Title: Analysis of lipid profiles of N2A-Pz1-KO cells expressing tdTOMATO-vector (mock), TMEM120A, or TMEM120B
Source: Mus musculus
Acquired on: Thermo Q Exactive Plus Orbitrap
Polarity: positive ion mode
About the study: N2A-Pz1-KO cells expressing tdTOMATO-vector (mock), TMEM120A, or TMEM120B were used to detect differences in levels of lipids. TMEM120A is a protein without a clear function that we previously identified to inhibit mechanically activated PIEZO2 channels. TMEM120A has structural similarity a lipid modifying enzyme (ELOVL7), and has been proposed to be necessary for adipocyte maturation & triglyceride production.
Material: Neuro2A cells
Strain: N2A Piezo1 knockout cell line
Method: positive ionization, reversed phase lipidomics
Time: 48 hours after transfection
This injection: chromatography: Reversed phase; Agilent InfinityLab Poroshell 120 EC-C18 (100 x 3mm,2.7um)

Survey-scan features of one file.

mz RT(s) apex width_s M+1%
781.4455 509 3.0e5 9 49
471.2708 509 2.7e5 12 -
532.3835 509 2.6e5 14 -
358.2007 509 1.9e5 14 -
619.2845 509 1.9e5 14 -
264.2528 509 1.8e6 29 -
273.1843 509 1.7e6 17 20
399.1772 509 1.6e6 16 20
200.2005 509 1.5e6 8 16
420.2947 509 1.1e6 17 -
661.3547 509 5.6e5 13 -
248.2296 509 5.3e5 25 -
421.2316 509 4.6e5 15 -
419.2743 509 4.2e5 17 -
405.1853 509 3.7e5 13 -
335.1246 509 3.3e5 10 -
251.2001 509 3.1e5 22 -
292.2839 509 3.1e5 18 -
363.2132 509 2.1e5 12 -
592.2637 509 2.1e5 19 -
522.2819 510 1.0e6 19 26
396.3311 510 5.5e5 12 26
409.2344 510 4.1e5 17 25
381.2554 510 3.7e5 13 -
271.1898 510 3.0e5 13 -
448.3452 510 2.7e5 7 -
374.3431 510 2.6e5 8 -
854.5818 510 2.4e5 10 -
460.3260 510 2.1e5 15 -
392.2634 511 1.3e6 17 23
205.0855 511 1.1e6 12 19
629.4223 511 4.3e5 17 -
367.2665 511 3.7e5 17 -
381.2819 511 2.8e5 17 -
305.1588 511 2.4e5 15 -
337.2730 511 2.2e5 27 -
466.2097 511 1.9e5 10 -
301.1404 512 1.7e6 20 -
810.5558 512 3.1e5 13 43
421.2979 512 2.4e5 15 -
662.3581 512 2.2e5 12 -
383.1927 512 2.1e5 11 -
386.2108 512 2.0e5 14 -
448.3133 512 2.0e5 8 -
450.3323 513 1.6e6 19 -
221.1532 513 3.4e5 14 -
430.2827 513 2.9e5 10 -
371.1621 513 2.1e5 17 -
550.2765 513 8.4e5 32 -
324.2163 513 5.9e5 17 -
766.5298 513 4.2e5 12 38
343.1898 513 3.3e5 10 -
332.3153 513 2.8e5 15 -
383.2171 513 2.5e5 6 -
349.1802 513 2.2e5 16 -
391.2234 513 2.1e5 17 -
361.2425 513 2.1e5 18 -
352.2476 513 2.1e5 15 -
422.3832 513 1.8e5 6 -
344.2248 514 6.4e5 12 -
227.2001 514 5.4e5 66 -
389.1108 514 2.9e5 9 -
518.3347 514 2.5e5 7 -
214.2161 515 3.7e5 14 -
302.1437 515 3.2e5 19 -
474.3086 515 3.0e5 8 -
576.2924 517 2.5e5 29 -
820.5978 517 2.2e5 17 -
288.2527 518 5.9e5 16 23
722.5037 518 5.4e5 13 -
336.2738 518 2.2e5 17 -
306.2421 518 2.0e5 10 -
271.2262 519 5.6e5 53 -
293.2080 519 5.0e5 51 23
556.4412 519 4.3e5 14 35
302.3048 519 2.3e5 12 -
257.2106 519 2.2e5 30 -
310.2345 519 2.1e5 8 -
270.3149 519 1.9e5 11 -
573.3022 520 1.4e6 13 27
426.2608 520 1.2e6 13 19
555.2922 520 9.0e5 12 25
450.2608 520 3.0e5 21 -
551.2801 520 2.2e5 29 -
444.3316 520 1.8e5 21 -
319.2237 521 6.8e5 16 17
678.4776 521 6.5e5 13 46
286.3098 521 5.4e5 13 -
595.2843 521 2.6e5 10 -
572.2977 522 1.5e6 20 -
322.2947 522 4.4e5 22 -
723.5070 522 2.6e5 10 -
570.3394 523 1.6e6 28 29
512.4151 523 6.9e5 11 25
356.3517 523 6.2e5 18 -
239.2001 523 3.4e5 20 -
242.2838 523 2.7e5 12 -
400.3053 523 2.0e5 18 -
297.2030 523 1.9e5 18 -
498.2818 523 1.2e6 13 25
